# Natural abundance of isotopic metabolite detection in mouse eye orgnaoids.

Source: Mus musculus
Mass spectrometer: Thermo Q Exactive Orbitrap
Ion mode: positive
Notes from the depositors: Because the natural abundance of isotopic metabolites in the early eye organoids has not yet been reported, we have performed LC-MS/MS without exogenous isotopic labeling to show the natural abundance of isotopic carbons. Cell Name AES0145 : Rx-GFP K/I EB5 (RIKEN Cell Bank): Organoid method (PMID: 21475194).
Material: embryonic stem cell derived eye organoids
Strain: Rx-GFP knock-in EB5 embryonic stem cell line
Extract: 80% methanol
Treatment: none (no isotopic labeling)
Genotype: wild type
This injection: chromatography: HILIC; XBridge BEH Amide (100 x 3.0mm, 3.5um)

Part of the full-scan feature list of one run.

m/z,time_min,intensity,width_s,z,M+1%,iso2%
123.0610,4.21,3.2e4,14,-,-,-
85.0476,4.21,3.1e4,14,-,-,-
123.0593,4.24,6.4e4,33,-,-,-
107.9666,4.24,4.3e4,45,-,-,-
202.1070,4.24,2.9e4,16,-,-,-
126.0660,4.27,4.8e5,40,-,-,-
151.0962,4.27,3.2e5,67,-,-,-
184.0451,4.27,2.0e5,57,-,-,-
130.1588,4.27,1.2e5,84,-,-,-
209.0516,4.27,1.1e5,33,-,-,-
132.1306,4.27,1.1e5,21,-,-,-
124.0522,4.27,9.5e4,82,-,-,-
91.0945,4.27,8.0e4,25,-,-,-
132.0974,4.27,7.8e4,9,-,-,-
790.6226,4.27,7.4e4,40,-,-,-
165.0449,4.27,7.3e4,26,-,-,-
144.1306,4.27,6.7e4,16,-,-,-
241.0490,4.27,6.0e4,33,-,-,-
206.1383,4.27,5.6e4,26,-,-,-
437.2348,4.27,5.6e4,16,-,-,-
142.1239,4.27,5.5e4,46,-,-,-
195.1487,4.27,4.8e4,17,-,-,-
141.1205,4.27,4.7e4,46,-,-,-
203.1304,4.27,4.6e4,52,-,-,-
145.1427,4.27,4.5e4,50,-,-,-
144.9271,4.27,4.4e4,43,-,-,-
170.1552,4.27,4.2e4,36,-,-,-
207.0611,4.27,4.2e4,33,-,-,-
154.1327,4.27,3.9e4,26,-,-,-
817.6471,4.27,3.6e4,33,-,-,-
175.1438,4.27,3.5e4,30,-,-,-
112.0866,4.27,3.3e4,24,-,-,-
202.1173,4.27,3.1e4,14,-,-,-
186.1065,4.27,3.0e4,14,-,-,-
148.0965,4.27,2.9e4,16,-,-,-
138.0911,4.29,2.3e5,64,-,-,-
123.0504,4.29,8.8e4,85,-,-,-
132.0964,4.29,7.6e4,38,-,-,-
128.1085,4.29,4.5e4,30,-,-,-
176.1467,4.29,3.3e4,28,-,-,-
